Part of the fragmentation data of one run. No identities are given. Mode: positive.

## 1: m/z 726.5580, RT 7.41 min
{"mz_array": [319.2191,319.2407,320.2288,564.4857,580.4368,597.4517,598.4499,599.4611,641.4385,685.4242], "intensity_array": [6.2,6.9,5.8,5.2,4.8,100.0,53.3,7.4,19.4,8.1]}

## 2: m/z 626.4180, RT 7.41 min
{"mz_array": [160.0365,183.1085,250.0699,251.1814,262.2508,275.2011,293.2350,377.3115,377.3260,378.3168], "intensity_array": [34.7,67.0,100.0,53.6,37.8,24.4,34.7,27.5,80.3,31.7]}

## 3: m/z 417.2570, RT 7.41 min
{"mz_array": [179.1468,229.1268,251.1721,256.1295,271.1684,295.1714,389.2879,401.2551,403.0269,417.2580], "intensity_array": [51.8,40.8,51.8,50.7,39.7,49.6,100.0,47.4,48.5,64.5]}

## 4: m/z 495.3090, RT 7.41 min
{"mz_array": [86.0995,234.1377,236.1508,355.2196,356.2291,447.3012,464.3483,480.3644,481.3685,495.3088], "intensity_array": [2.2,1.4,7.0,2.0,2.1,1.2,1.2,10.7,1.4,100.0]}

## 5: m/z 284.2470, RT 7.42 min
{"mz_array": [133.0990,171.0772,189.0910,211.1146,223.1533,237.1637,239.1731,258.1952,267.1624,278.8792], "intensity_array": [58.1,47.6,100.0,34.3,78.1,34.3,32.4,41.9,94.3,39.1]}

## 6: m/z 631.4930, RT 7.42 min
{"mz_array": [89.0489,175.1487,321.1617,353.2247,355.2410,428.3926,549.2529,558.4579,592.1632,612.3666], "intensity_array": [51.7,52.5,47.0,55.0,69.4,100.0,91.7,48.2,74.1,54.1]}

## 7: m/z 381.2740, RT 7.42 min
{"mz_array": [136.1235,147.1162,237.1626,266.0957,293.2187,321.2594,322.3086,324.9835,341.0220,381.2796], "intensity_array": [31.7,15.2,31.3,18.6,16.9,38.0,22.1,35.4,45.3,100.0]}

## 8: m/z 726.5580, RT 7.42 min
{"mz_array": [319.2259,320.2233,493.3717,579.4277,597.4285,597.4566,598.4493,599.4536,641.4481,642.4480], "intensity_array": [19.6,8.6,7.8,14.9,32.5,100.0,65.2,11.0,11.0,8.6]}

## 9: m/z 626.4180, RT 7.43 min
{"mz_array": [175.1675,234.0687,273.1793,273.1997,377.3137,378.3336,499.3657,530.4000,583.4041,626.4147], "intensity_array": [33.0,22.0,23.4,25.0,71.5,100.0,24.2,31.3,22.5,46.7]}

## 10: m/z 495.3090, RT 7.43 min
{"mz_array": [184.0800,236.1469,313.1055,367.2824,439.3009,480.3208,480.3441,480.3714,480.4975,481.3771], "intensity_array": [21.5,100.0,11.4,8.1,8.5,8.6,12.2,63.5,14.9,10.9]}

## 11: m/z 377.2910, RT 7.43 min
{"mz_array": [157.1003,183.1131,185.1327,211.1476,251.1750,251.1942,252.1852,253.1965,265.1880,293.2295], "intensity_array": [59.4,36.9,43.3,84.6,100.0,36.0,30.0,42.3,34.0,87.9]}

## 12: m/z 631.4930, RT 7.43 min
{"mz_array": [162.1432,262.2246,263.2420,353.2234,353.2881,376.3161,394.2636,424.3077,489.3173,614.4778], "intensity_array": [46.6,75.0,37.5,100.0,47.7,80.7,42.0,40.9,55.7,47.7]}

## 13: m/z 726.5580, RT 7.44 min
{"mz_array": [284.1316,306.2825,384.3215,448.2612,597.4468,598.4556,643.4457,669.4811,685.4386,697.4316], "intensity_array": [9.8,8.9,12.6,11.6,100.0,30.5,12.2,7.8,32.4,11.1]}

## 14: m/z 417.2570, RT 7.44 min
{"mz_array": [203.1082,212.1113,265.2557,275.1358,351.2168,399.3321,401.1799,401.3411,403.2676,411.2071], "intensity_array": [51.1,100.0,66.0,66.0,89.4,76.6,55.3,51.1,76.6,70.2]}

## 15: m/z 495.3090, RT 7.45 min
{"mz_array": [170.1595,184.0732,232.0674,236.1477,237.1269,356.2214,385.2302,479.3709,480.3520,480.3706], "intensity_array": [16.4,12.3,13.4,53.2,10.5,10.2,20.0,10.5,28.7,100.0]}

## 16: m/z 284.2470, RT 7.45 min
{"mz_array": [169.1036,173.0961,213.1666,223.1459,241.1187,242.1247,247.1267,265.1590,267.1744,268.1678], "intensity_array": [12.9,28.2,12.1,8.8,17.0,8.4,9.4,27.4,100.0,21.4]}

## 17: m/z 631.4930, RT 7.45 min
{"mz_array": [107.0865,223.1259,307.2749,334.2298,351.2121,353.2377,493.3410,505.2279,507.2529,613.4819], "intensity_array": [41.0,68.9,50.8,70.5,100.0,90.2,42.6,80.4,82.0,50.8]}

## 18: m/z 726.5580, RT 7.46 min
{"mz_array": [184.0775,448.4000,449.2636,555.3303,597.4230,597.4518,598.4540,622.2142,711.6227,726.5584], "intensity_array": [18.6,23.4,17.8,17.0,18.5,100.0,37.6,15.4,16.2,28.9]}

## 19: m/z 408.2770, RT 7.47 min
{"mz_array": [173.0923,173.1013,267.1751,268.1775,281.1530,282.1580,283.1653,285.1867,321.2253,391.3008], "intensity_array": [9.7,6.7,100.0,15.5,42.2,13.0,11.3,10.7,6.2,20.8]}

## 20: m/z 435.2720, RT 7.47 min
{"mz_array": [149.0982,237.1649,251.1444,291.2229,311.9927,378.2299,379.2963,389.2817,407.2981,421.3215], "intensity_array": [39.2,35.0,39.0,61.7,40.2,36.4,79.4,62.1,100.0,42.5]}

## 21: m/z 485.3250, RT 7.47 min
{"mz_array": [246.1170,359.2639,393.2868,407.2982,445.3047,446.2881,447.2882,467.2994,467.3168,485.3318], "intensity_array": [39.2,38.1,39.2,44.3,48.4,38.3,53.6,47.1,37.0,100.0]}

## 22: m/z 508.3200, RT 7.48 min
{"mz_array": [445.2746,446.2706,467.3167,468.3097,477.2891,477.3136,479.3094,491.3109,493.2964,508.3124], "intensity_array": [67.8,36.0,78.5,28.6,28.5,30.5,66.1,71.8,22.3,100.0]}

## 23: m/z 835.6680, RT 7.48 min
{"mz_array": [109.1004,283.1691,429.2778,430.2340,430.2878,431.2788,461.1544,501.3459,693.1796,819.5540], "intensity_array": [16.8,16.1,100.0,13.5,31.5,15.7,42.0,13.2,16.8,41.4]}

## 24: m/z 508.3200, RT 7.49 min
{"mz_array": [67.0504,445.2725,449.3094,467.3132,467.3549,477.3034,479.2741,491.3131,492.3133,493.2970], "intensity_array": [20.9,37.4,15.5,47.8,16.1,37.9,20.8,100.0,63.3,27.5]}

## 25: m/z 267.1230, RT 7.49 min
{"mz_array": [172.0831,173.0966,197.1310,199.1151,223.1486,225.1230,249.1488,249.1662,250.1654,253.1887], "intensity_array": [34.1,60.4,37.9,38.5,57.6,37.9,36.7,100.0,28.6,30.2]}

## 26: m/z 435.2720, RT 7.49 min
{"mz_array": [237.1324,297.1837,351.2680,365.2764,379.3046,389.2745,405.2784,407.2807,407.3032,419.2843], "intensity_array": [35.0,93.7,42.9,32.2,52.6,52.2,47.8,49.5,100.0,31.6]}

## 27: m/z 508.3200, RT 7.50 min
{"mz_array": [233.2271,234.1163,287.2327,467.2856,467.3156,479.2865,479.3271,491.3118,493.2829,508.3128], "intensity_array": [9.5,12.0,12.3,13.4,40.0,13.5,11.0,100.0,9.3,49.7]}

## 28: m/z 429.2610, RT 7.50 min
{"mz_array": [161.0971,200.1479,207.0977,211.1418,250.1576,311.2301,337.2460,350.0672,388.2354,391.3061], "intensity_array": [45.6,31.9,33.3,100.0,71.1,56.1,48.2,33.3,36.8,85.9]}

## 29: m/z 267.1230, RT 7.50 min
{"mz_array": [123.0798,141.0724,143.0901,173.0969,183.1181,195.1180,207.1159,223.1564,228.2331,249.1644], "intensity_array": [45.4,28.7,93.5,35.2,46.3,60.2,42.6,27.2,44.4,100.0]}

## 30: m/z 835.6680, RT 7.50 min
{"mz_array": [309.0945,391.3019,408.0460,461.1438,462.1618,539.3984,555.3682,558.4815,653.5173,804.4277], "intensity_array": [25.3,15.3,16.2,100.0,23.9,18.6,18.1,16.7,19.6,20.0]}

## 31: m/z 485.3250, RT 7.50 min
{"mz_array": [89.0611,137.1286,214.0954,249.1191,251.1552,421.2725,428.3546,447.2746,447.2978,467.3060], "intensity_array": [50.0,56.6,43.4,84.2,100.0,47.3,50.0,99.6,52.1,97.8]}

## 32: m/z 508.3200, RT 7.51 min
{"mz_array": [149.1301,196.1211,271.1638,399.3292,451.3056,467.3164,469.3275,479.2491,491.3106,492.3257], "intensity_array": [23.1,15.7,18.8,16.2,25.3,100.0,16.6,26.6,92.3,39.8]}

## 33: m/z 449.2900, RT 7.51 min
{"mz_array": [227.1387,275.1287,276.9317,281.2321,391.2957,392.2942,392.3125,409.3124,419.2852,435.2868], "intensity_array": [31.7,43.2,28.5,27.4,62.4,27.8,36.0,100.0,32.8,30.6]}

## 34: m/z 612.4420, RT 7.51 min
{"mz_array": [218.0774,281.0516,304.2401,319.2234,335.2180,415.2566,468.6967,470.2601,553.3241,597.4958], "intensity_array": [25.9,25.1,34.5,19.7,100.0,21.3,25.6,20.5,27.0,20.6]}

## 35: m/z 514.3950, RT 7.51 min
{"mz_array": [432.3576,460.3562,461.3609,462.3582,478.3690,479.3678,480.3664,496.3793,497.3716,514.3884], "intensity_array": [7.3,100.0,43.8,4.7,45.3,21.1,5.8,9.2,5.0,13.4]}

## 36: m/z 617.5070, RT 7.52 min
{"mz_array": [121.0997,336.2061,339.2468,515.3815,519.4226,527.4761,574.3848,599.4610,600.4743,600.4995], "intensity_array": [34.3,33.1,60.9,45.8,100.0,28.9,28.3,54.8,36.0,26.9]}

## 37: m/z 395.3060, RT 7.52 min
{"mz_array": [83.0867,171.1160,209.1289,227.1468,269.1809,269.2221,311.2418,323.2286,377.3178,378.3338], "intensity_array": [45.4,45.4,68.5,100.0,52.9,57.8,68.8,47.4,53.9,90.9]}

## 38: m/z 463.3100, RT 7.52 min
{"mz_array": [151.0686,185.1292,377.2321,378.3263,378.3494,404.3478,407.2918,421.3496,446.3416,448.3213], "intensity_array": [100.0,48.7,33.6,44.2,38.1,38.9,59.3,96.5,54.9,61.1]}

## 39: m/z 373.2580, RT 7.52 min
{"mz_array": [209.1339,227.1872,235.1442,247.1466,249.1630,250.1630,251.1757,252.1870,263.1810,293.2240], "intensity_array": [44.2,25.0,22.7,40.4,88.3,22.6,52.1,42.6,37.6,100.0]}

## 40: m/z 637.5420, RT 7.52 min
{"mz_array": [145.1035,201.1579,248.0930,339.2408,339.2611,339.2862,339.4018,375.3140,604.3339,619.4904], "intensity_array": [44.3,30.4,100.0,30.4,65.8,60.2,79.8,45.2,51.2,34.8]}

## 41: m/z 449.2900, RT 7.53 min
{"mz_array": [187.1111,206.1221,249.1230,367.2260,391.3156,392.3083,407.2916,408.3032,409.3119,410.3129], "intensity_array": [26.5,34.6,100.0,52.4,27.5,36.7,64.0,29.0,38.8,38.8]}

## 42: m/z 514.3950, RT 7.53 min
{"mz_array": [278.1678,432.3660,433.3794,443.3574,460.3555,461.3587,463.3695,478.3659,479.3657,496.3744], "intensity_array": [5.1,9.0,5.5,5.6,100.0,50.6,7.0,58.5,16.7,20.1]}

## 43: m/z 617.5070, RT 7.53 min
{"mz_array": [280.2292,307.1796,335.2146,336.2258,337.2414,338.2347,451.3222,598.4494,599.4646,600.4697], "intensity_array": [25.9,27.8,25.0,43.7,35.6,30.1,23.3,23.9,100.0,27.5]}

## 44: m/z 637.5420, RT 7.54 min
{"mz_array": [183.1116,190.1181,226.0042,226.1567,248.0868,355.2932,560.4972,603.5461,620.6005,622.3629], "intensity_array": [100.0,53.8,41.8,39.6,71.9,43.9,54.9,36.3,62.6,40.7]}

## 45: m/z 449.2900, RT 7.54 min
{"mz_array": [133.0854,181.0974,196.1306,213.1217,297.1800,322.2262,327.1791,392.3062,409.3125,410.3123], "intensity_array": [24.3,24.7,29.0,27.7,33.6,53.2,38.6,25.1,100.0,49.4]}

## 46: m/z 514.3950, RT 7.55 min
{"mz_array": [251.0966,334.1846,460.3580,461.3658,462.3690,478.3686,479.3616,479.3877,496.3741,514.3882], "intensity_array": [4.6,7.0,81.4,37.9,4.7,45.4,15.1,4.5,13.0,100.0]}

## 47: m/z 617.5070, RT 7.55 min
{"mz_array": [321.2446,335.2205,338.2340,473.2941,574.3598,578.3167,598.4518,599.4634,600.4683,615.4525], "intensity_array": [18.7,19.4,30.2,26.6,34.6,42.4,18.4,100.0,24.3,23.3]}

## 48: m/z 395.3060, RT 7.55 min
{"mz_array": [111.0842,173.1258,198.1356,251.1726,255.2007,271.1584,325.2564,327.2458,337.2349,378.2939], "intensity_array": [38.2,28.2,28.2,30.9,29.1,51.8,30.0,100.0,27.3,42.7]}

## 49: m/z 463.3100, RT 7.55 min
{"mz_array": [124.1203,147.1160,325.1808,334.2607,355.2276,376.3134,418.4034,421.2960,425.3076,447.3515], "intensity_array": [75.0,50.0,61.5,100.0,78.8,69.2,57.7,46.1,76.9,48.0]}

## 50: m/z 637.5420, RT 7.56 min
{"mz_array": [300.2905,361.2464,377.3286,497.1808,602.4587,603.3678,618.4662,620.3686,621.6064,622.3547], "intensity_array": [32.2,61.6,48.2,30.4,40.2,30.4,100.0,39.3,31.3,36.6]}

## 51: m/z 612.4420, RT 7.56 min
{"mz_array": [135.1205,269.0018,319.2309,335.2152,335.2297,336.2279,337.2440,355.0707,356.0634,597.4521], "intensity_array": [40.9,24.9,24.7,61.9,66.2,22.1,98.9,20.8,24.6,100.0]}

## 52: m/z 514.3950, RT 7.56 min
{"mz_array": [173.0619,460.3565,461.3603,473.2967,478.3703,479.3720,481.3308,496.3778,497.3753,514.3896], "intensity_array": [4.3,36.2,12.8,3.8,27.4,11.8,7.4,3.9,4.2,100.0]}

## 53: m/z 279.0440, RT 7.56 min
{"mz_array": [135.0559,155.0914,161.1325,187.1456,195.1130,199.1152,201.0452,209.1395,249.1635,253.1600], "intensity_array": [7.9,8.9,17.1,11.8,8.7,7.9,100.0,7.1,10.8,8.7]}

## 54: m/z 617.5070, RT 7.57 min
{"mz_array": [134.0562,178.1625,238.1907,248.2446,460.3416,509.3718,571.3495,598.4529,599.4567,600.4561], "intensity_array": [56.0,56.9,69.8,49.1,54.0,49.1,79.6,100.0,96.1,67.5]}

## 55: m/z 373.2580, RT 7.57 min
{"mz_array": [183.1164,212.1528,225.1565,250.1699,251.1792,252.1917,253.1951,254.2004,266.2039,293.2274], "intensity_array": [38.5,32.9,39.7,46.4,66.7,46.4,100.0,29.4,31.4,61.9]}

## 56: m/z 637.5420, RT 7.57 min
{"mz_array": [138.1443,204.1867,265.2447,321.2315,369.3334,511.3288,597.3491,607.2870,621.3545,637.5424], "intensity_array": [66.9,62.3,54.2,44.3,66.9,73.2,45.9,47.9,86.7,100.0]}

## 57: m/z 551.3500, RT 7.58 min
{"mz_array": [431.2857,481.3351,491.3156,492.3076,509.2935,510.2764,510.3288,511.3391,512.3409,513.3439], "intensity_array": [4.0,2.9,18.1,6.7,14.3,2.9,3.2,100.0,30.9,10.4]}

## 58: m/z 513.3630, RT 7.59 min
{"mz_array": [355.1985,449.3027,450.3156,457.3340,460.3556,461.3657,478.3682,479.3700,481.3304,482.3439], "intensity_array": [7.7,52.0,14.8,9.9,55.0,21.8,45.6,13.6,100.0,15.5]}

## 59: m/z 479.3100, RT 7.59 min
{"mz_array": [95.0809,139.0796,203.0676,322.7577,336.2382,438.3032,451.1335,461.3649,462.3767,479.3126], "intensity_array": [2.9,3.5,2.9,3.3,5.3,13.1,6.2,3.2,3.6,100.0]}

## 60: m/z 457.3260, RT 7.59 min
{"mz_array": [256.1801,301.1804,361.1905,387.2470,407.3299,411.3210,419.2917,425.3012,438.3148,440.3121], "intensity_array": [60.5,44.6,39.3,47.7,37.1,100.0,52.5,49.9,58.2,93.1]}

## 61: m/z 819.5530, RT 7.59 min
{"mz_array": [377.3120,400.1374,401.1420,402.1373,426.1229,443.1427,444.1421,445.1454,446.1591,521.3831], "intensity_array": [2.6,12.3,3.5,2.4,3.9,100.0,20.1,2.4,2.7,2.7]}

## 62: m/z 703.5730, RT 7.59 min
{"mz_array": [213.0607,270.0729,326.0996,351.2507,352.2516,353.2483,399.1888,401.2075,407.2781,551.3033], "intensity_array": [16.7,16.7,15.2,100.0,15.3,20.9,31.9,36.7,52.5,44.3]}

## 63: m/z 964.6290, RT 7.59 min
{"mz_array": [140.0701,367.0796,377.3239,395.0768,395.0921,395.3299,396.0907,452.1010,493.3216,534.1356], "intensity_array": [27.4,52.3,24.7,100.0,28.4,25.1,18.0,17.4,20.3,27.7]}

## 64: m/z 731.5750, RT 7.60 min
{"mz_array": [86.0970,184.0727,319.2329,377.3271,379.2443,671.4826,672.4858,672.5221,692.3903,693.3887], "intensity_array": [9.3,59.7,7.6,11.3,10.2,100.0,21.5,10.7,10.1,9.3]}

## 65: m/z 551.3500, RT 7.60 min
{"mz_array": [184.1687,361.2501,431.2924,473.3100,491.3154,492.3159,510.3241,511.3426,512.3393,513.3589], "intensity_array": [10.2,6.3,7.0,12.3,69.6,13.1,12.1,100.0,66.5,7.1]}

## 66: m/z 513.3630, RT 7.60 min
{"mz_array": [459.6838,460.3542,460.4530,461.3606,462.3717,475.3258,478.3834,479.3717,481.3317,482.3277], "intensity_array": [14.9,100.0,15.2,25.3,23.2,26.9,32.8,20.2,80.3,19.1]}

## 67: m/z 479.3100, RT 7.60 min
{"mz_array": [177.1343,187.1478,222.1558,254.2549,432.3575,437.2852,441.2998,449.2709,462.3668,479.3076], "intensity_array": [24.9,33.7,54.2,60.1,35.9,28.5,35.2,79.7,36.6,100.0]}

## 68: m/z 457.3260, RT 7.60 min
{"mz_array": [180.1036,200.1586,309.2231,397.3053,407.2818,411.3310,417.3206,419.2874,424.3444,425.3043], "intensity_array": [53.3,84.3,51.0,68.8,86.4,74.4,59.9,61.0,100.0,57.7]}

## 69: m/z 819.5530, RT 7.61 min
{"mz_array": [363.2250,378.3300,400.1440,426.1118,443.1114,443.1428,444.1301,444.1520,445.1395,599.5075], "intensity_array": [5.0,5.2,7.5,11.2,6.3,100.0,6.1,14.1,6.8,10.7]}

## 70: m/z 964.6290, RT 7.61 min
{"mz_array": [367.0695,377.3210,395.0769,396.0779,452.1023,470.1087,493.3279,494.3306,498.4022,615.4991], "intensity_array": [68.0,46.4,75.2,49.5,27.3,26.2,100.0,46.8,28.1,29.5]}

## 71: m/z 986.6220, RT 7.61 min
{"mz_array": [155.0749,229.1768,391.0712,571.8172,586.4844,592.1434,593.1390,611.3754,933.6273,935.8844], "intensity_array": [4.1,3.8,11.5,4.6,6.1,100.0,40.9,4.9,10.4,4.0]}

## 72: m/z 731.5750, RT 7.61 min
{"mz_array": [124.9991,184.0637,184.0753,185.0730,295.1876,336.1186,337.2337,671.4821,672.4750,692.3926], "intensity_array": [14.8,14.4,54.1,10.9,12.0,12.2,15.0,100.0,61.8,45.9]}

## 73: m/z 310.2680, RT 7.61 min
{"mz_array": [114.0870,119.0884,135.1115,153.1342,200.2110,213.1606,269.1852,275.2788,293.2274,293.2790], "intensity_array": [55.3,51.1,50.3,87.1,30.1,30.1,30.1,31.8,56.8,100.0]}

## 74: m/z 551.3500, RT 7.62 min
{"mz_array": [292.2137,394.3802,431.2836,491.3144,492.3201,507.2399,509.3391,511.3307,512.3556,551.3419], "intensity_array": [32.8,38.4,31.5,34.5,56.5,35.4,45.5,100.0,60.3,76.7]}

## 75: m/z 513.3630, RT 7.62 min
{"mz_array": [265.0717,303.1765,433.3111,460.3527,460.3763,461.3694,475.3188,478.3658,479.3735,481.3268], "intensity_array": [21.8,19.1,14.8,56.4,22.2,40.5,66.0,100.0,78.7,63.1]}

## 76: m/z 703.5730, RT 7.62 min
{"mz_array": [208.0541,272.0520,283.0140,351.2522,407.2655,656.4763,662.3831,663.3728,664.3890,703.5729], "intensity_array": [17.0,21.6,20.9,100.0,16.7,18.8,45.9,21.3,18.8,27.8]}

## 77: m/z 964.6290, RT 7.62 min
{"mz_array": [279.2210,367.0732,395.0690,395.0831,449.2479,470.1049,491.3132,492.3097,493.3177,537.3605], "intensity_array": [40.1,100.0,29.9,31.9,49.7,32.5,57.7,28.4,94.9,41.4]}

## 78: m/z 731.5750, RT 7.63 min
{"mz_array": [86.1011,173.0751,184.0742,229.0769,379.2461,528.3557,671.4904,672.4968,690.4022,699.2551], "intensity_array": [16.0,15.0,100.0,17.9,23.9,16.2,97.8,24.6,14.6,16.7]}

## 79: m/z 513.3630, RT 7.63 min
{"mz_array": [221.1264,295.2022,329.1715,460.3631,461.3600,469.1502,475.3015,478.3840,479.3745,482.2828], "intensity_array": [17.2,27.6,17.9,100.0,43.5,21.3,17.2,35.1,17.9,23.5]}

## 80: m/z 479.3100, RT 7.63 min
{"mz_array": [161.0954,266.1581,268.2188,387.3318,422.3637,431.3578,437.3086,439.3132,441.2285,449.2704], "intensity_array": [100.0,16.7,22.2,19.4,18.0,72.2,21.5,95.8,20.9,16.7]}

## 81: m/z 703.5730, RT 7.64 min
{"mz_array": [229.1913,270.0704,351.2505,400.2178,407.2825,542.4922,562.4818,662.3755,663.4004,674.3536], "intensity_array": [52.3,34.9,70.9,79.1,100.0,48.8,39.5,83.7,34.9,39.5]}

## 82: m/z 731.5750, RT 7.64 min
{"mz_array": [86.0930,125.0006,184.0754,375.3044,379.2428,606.3541,671.4602,671.4883,692.3622,692.3972], "intensity_array": [17.9,18.3,100.0,16.1,50.3,25.3,24.3,35.6,18.9,29.6]}

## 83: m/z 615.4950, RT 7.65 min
{"mz_array": [337.2349,338.2379], "intensity_array": [100.0,12.8]}

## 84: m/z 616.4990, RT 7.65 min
{"mz_array": [337.2348,338.2387], "intensity_array": [100.0,23.9]}

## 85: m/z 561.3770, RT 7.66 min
{"mz_array": [141.0553,169.0479,263.1803,375.3116,377.3152,417.1994,435.2204,463.3126,463.3335,543.3544], "intensity_array": [36.8,71.5,34.4,39.9,29.8,39.2,50.7,100.0,44.8,69.8]}

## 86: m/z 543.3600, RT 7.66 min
{"mz_array": [157.1831,169.0494,169.0637,249.1708,375.2985,419.2218,469.3257,470.3367,470.5280,473.2667], "intensity_array": [33.3,37.3,24.4,52.3,32.6,25.3,100.0,30.8,25.1,33.6]}

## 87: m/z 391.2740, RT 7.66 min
{"mz_array": [173.0947,175.1049,183.1165,211.1491,213.1272,251.1917,254.1627,267.1771,374.3577,375.3070], "intensity_array": [74.3,78.1,78.1,78.1,72.4,66.3,67.6,100.0,58.1,59.1]}

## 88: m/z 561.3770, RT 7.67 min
{"mz_array": [167.0337,169.0504,261.1605,267.1717,271.2081,393.3184,419.2261,445.3120,463.3196,544.3538], "intensity_array": [15.8,38.5,22.9,24.3,15.1,17.0,17.2,70.5,100.0,20.8]}

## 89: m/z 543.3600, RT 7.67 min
{"mz_array": [132.0905,171.0578,181.1042,249.1625,261.1166,264.2745,417.2070,469.3495,492.3280,525.3348], "intensity_array": [63.4,56.7,51.0,78.5,53.8,63.4,53.8,50.0,100.0,54.8]}

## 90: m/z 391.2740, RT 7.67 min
{"mz_array": [173.0983,175.1085,183.1172,211.1535,215.1381,225.1259,227.1450,237.1609,267.1727,321.2179], "intensity_array": [100.0,44.4,35.3,36.2,58.6,37.8,34.1,76.1,47.7,30.4]}

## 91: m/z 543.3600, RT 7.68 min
{"mz_array": [245.2327,283.2598,286.0493,329.1486,363.1486,389.1700,423.2747,491.3056,528.3517,543.3538], "intensity_array": [32.9,55.4,37.4,53.9,34.3,37.4,43.4,35.9,35.9,100.0]}

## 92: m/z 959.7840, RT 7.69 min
{"mz_array": [81.0699,163.0351,327.1000,367.0770,491.3133,491.3596,492.2967,493.3149,586.2062,610.3046], "intensity_array": [10.5,18.4,15.0,12.4,100.0,24.8,44.0,14.1,19.9,31.2]}

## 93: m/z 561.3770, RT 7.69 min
{"mz_array": [135.1159,147.1207,251.1726,398.2600,455.2423,461.3055,463.2985,463.3242,505.2901,523.3690], "intensity_array": [23.6,18.2,17.8,26.9,17.0,31.1,18.2,100.0,19.1,16.6]}

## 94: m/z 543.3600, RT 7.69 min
{"mz_array": [89.0645,91.0545,233.2298,262.2393,262.2513,276.3148,292.2813,435.3275,503.3136,505.3424], "intensity_array": [58.8,54.4,54.9,77.9,55.5,100.0,56.9,47.1,53.0,80.4]}

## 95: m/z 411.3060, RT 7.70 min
{"mz_array": [173.0963,174.0993,175.1114,191.1067,192.1093,213.1286,215.1427,323.2376,393.3161,394.3189], "intensity_array": [53.8,6.8,22.2,69.1,7.2,8.9,17.5,7.6,100.0,28.6]}

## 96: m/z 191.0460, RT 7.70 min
{"mz_array": [119.0905,143.0905,145.1021,146.1002,147.0832,148.0830,149.0988,158.0753,173.0968,174.0925], "intensity_array": [6.3,4.3,17.0,3.7,12.9,6.7,4.8,4.0,100.0,9.7]}

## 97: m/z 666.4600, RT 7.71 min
{"mz_array": [232.0577,262.2447,271.0806,272.0870,292.0779,293.2307,377.3180,494.3224,626.3908,649.4760], "intensity_array": [9.1,12.8,100.0,39.0,13.9,9.9,30.2,7.9,9.6,11.5]}

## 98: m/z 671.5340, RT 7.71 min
{"mz_array": [186.1344,297.1245,319.2165,601.4036,611.3696,630.3813,640.4355,642.4818,642.5016,656.3983], "intensity_array": [60.0,73.8,81.3,44.6,55.4,100.0,73.8,68.8,56.1,95.4]}

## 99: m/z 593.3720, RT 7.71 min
{"mz_array": [227.1532,249.1607,409.3048,413.2805,414.2845,473.3033,513.2538,533.3191,548.1523,551.3302], "intensity_array": [14.9,17.0,24.2,100.0,35.5,48.1,26.3,17.2,15.5,12.6]}

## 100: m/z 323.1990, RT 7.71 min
{"mz_array": [187.1283,199.1111,201.1268,213.1182,213.1326,215.1375,281.0623,283.0317,283.0484,284.2988], "intensity_array": [31.1,26.7,27.8,76.7,100.0,28.8,32.4,38.2,33.8,45.0]}

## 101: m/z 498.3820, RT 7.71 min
{"mz_array": [144.1003,145.1028,236.1477,438.2899,441.1710,461.3215,480.3637,481.3636,483.3781,498.3788], "intensity_array": [5.3,4.2,44.8,4.1,5.0,4.7,45.2,8.8,3.5,100.0]}

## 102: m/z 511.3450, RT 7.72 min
{"mz_array": [297.1416,433.2835,460.3599,465.2849,473.3091,476.3598,477.3550,494.3491,495.3754,511.3385], "intensity_array": [1.1,1.1,2.5,2.0,5.0,1.3,1.2,1.3,2.4,100.0]}

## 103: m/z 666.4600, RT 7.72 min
{"mz_array": [125.1266,271.0843,271.2438,272.0921,292.0770,293.2263,307.2257,377.3182,610.3806,626.3923], "intensity_array": [15.8,87.8,19.9,22.9,54.8,28.3,18.7,100.0,21.5,25.3]}

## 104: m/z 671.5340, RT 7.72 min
{"mz_array": [248.0899,251.1949,319.2163,319.2319,335.2561,375.2556,377.2760,377.3175,392.2398,478.3748], "intensity_array": [37.2,38.5,52.1,66.0,45.5,100.0,35.9,32.7,48.1,46.2]}

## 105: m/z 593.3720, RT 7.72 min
{"mz_array": [373.2908,409.3085,410.3125,413.2817,467.2378,473.3028,474.3040,475.3063,511.3442,533.3223], "intensity_array": [12.0,33.2,12.9,88.2,11.5,100.0,19.5,12.5,15.9,15.8]}

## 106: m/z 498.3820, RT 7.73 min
{"mz_array": [144.0991,236.1520,237.1539,255.2093,373.2291,437.3657,480.3661,480.3906,481.3742,482.3690], "intensity_array": [5.2,73.0,5.9,5.2,5.9,8.1,100.0,14.1,9.1,13.5]}

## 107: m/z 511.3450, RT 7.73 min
{"mz_array": [450.3633,460.3560,465.3045,467.3513,473.3025,474.3240,476.3576,494.3606,496.3737,511.3391], "intensity_array": [11.1,22.2,29.6,14.9,100.0,11.7,17.1,14.4,14.7,63.2]}

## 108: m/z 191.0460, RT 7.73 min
{"mz_array": [119.0844,145.1026,147.0806,148.0835,149.0987,151.0487,158.0710,173.0968,179.0856,180.0944], "intensity_array": [7.6,14.0,11.4,5.3,8.3,8.1,8.6,100.0,8.0,6.3]}

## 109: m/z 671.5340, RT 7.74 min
{"mz_array": [215.0300,243.2143,263.0587,291.0380,319.2251,375.2566,377.3207,581.2283,609.3877,642.4884], "intensity_array": [23.0,25.8,65.3,100.0,22.3,64.6,20.1,23.7,33.7,35.9]}

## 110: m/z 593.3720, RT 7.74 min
{"mz_array": [183.1078,247.1406,409.3086,410.3142,413.2836,473.3031,474.3058,533.3246,574.4689,577.4105], "intensity_array": [7.5,5.5,16.6,10.2,43.7,100.0,26.6,12.4,5.6,6.1]}

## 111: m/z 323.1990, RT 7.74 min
{"mz_array": [185.0975,215.1409,227.1359,281.0540,282.0485,283.0484,284.0419,284.2908,284.3095,293.1452], "intensity_array": [21.9,21.2,17.6,100.0,67.0,47.7,15.0,47.7,16.7,28.6]}

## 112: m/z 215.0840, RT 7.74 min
{"mz_array": [113.0397,128.0628,133.1042,159.0652,169.0332,173.0939,173.1029,174.0980,186.0998,200.1158], "intensity_array": [22.0,26.4,20.6,100.0,25.3,80.1,22.3,41.8,26.4,35.2]}

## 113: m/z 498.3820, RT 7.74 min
{"mz_array": [144.1003,236.1435,236.1562,425.3127,474.1214,480.3581,480.3822,482.3910,491.2519,498.3796], "intensity_array": [7.6,24.9,49.0,6.5,11.0,26.5,15.4,20.5,7.7,100.0]}

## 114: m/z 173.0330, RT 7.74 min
{"mz_array": [117.0692,126.0466,129.0896,130.0746,143.0831,145.0974,147.1203,155.0889,158.0641,158.0755], "intensity_array": [41.8,29.4,43.3,42.5,32.5,90.6,31.7,42.5,41.5,100.0]}

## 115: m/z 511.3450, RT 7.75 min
{"mz_array": [339.2860,379.2634,386.1439,433.3135,460.3472,473.3067,474.3154,476.3497,494.3646,509.3697], "intensity_array": [6.2,8.6,5.9,6.6,33.7,100.0,7.5,15.4,10.3,7.5]}

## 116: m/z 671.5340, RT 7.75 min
{"mz_array": [283.2643,291.2127,295.0958,335.1623,378.3147,400.2676,409.3335,446.3627,630.3327,633.3579], "intensity_array": [40.8,45.9,100.0,35.0,48.3,40.0,75.0,36.7,46.7,33.3]}

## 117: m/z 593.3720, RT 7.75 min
{"mz_array": [271.1360,317.2129,409.3049,413.2828,414.2851,473.3033,474.3049,511.3566,533.3234,534.3334], "intensity_array": [5.3,5.8,13.3,38.1,23.1,100.0,42.2,4.7,8.2,6.6]}

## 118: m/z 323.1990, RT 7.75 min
{"mz_array": [215.8832,249.0927,265.0147,281.0492,281.2479,282.0514,283.0421,283.1421,284.0297,284.2972], "intensity_array": [17.4,16.8,16.7,100.0,29.1,51.3,23.8,16.6,23.8,27.4]}

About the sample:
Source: Lecanicillium psalliotae
Instrument: Xevo TQ MS
Medium: oats
Strain: H35
Title: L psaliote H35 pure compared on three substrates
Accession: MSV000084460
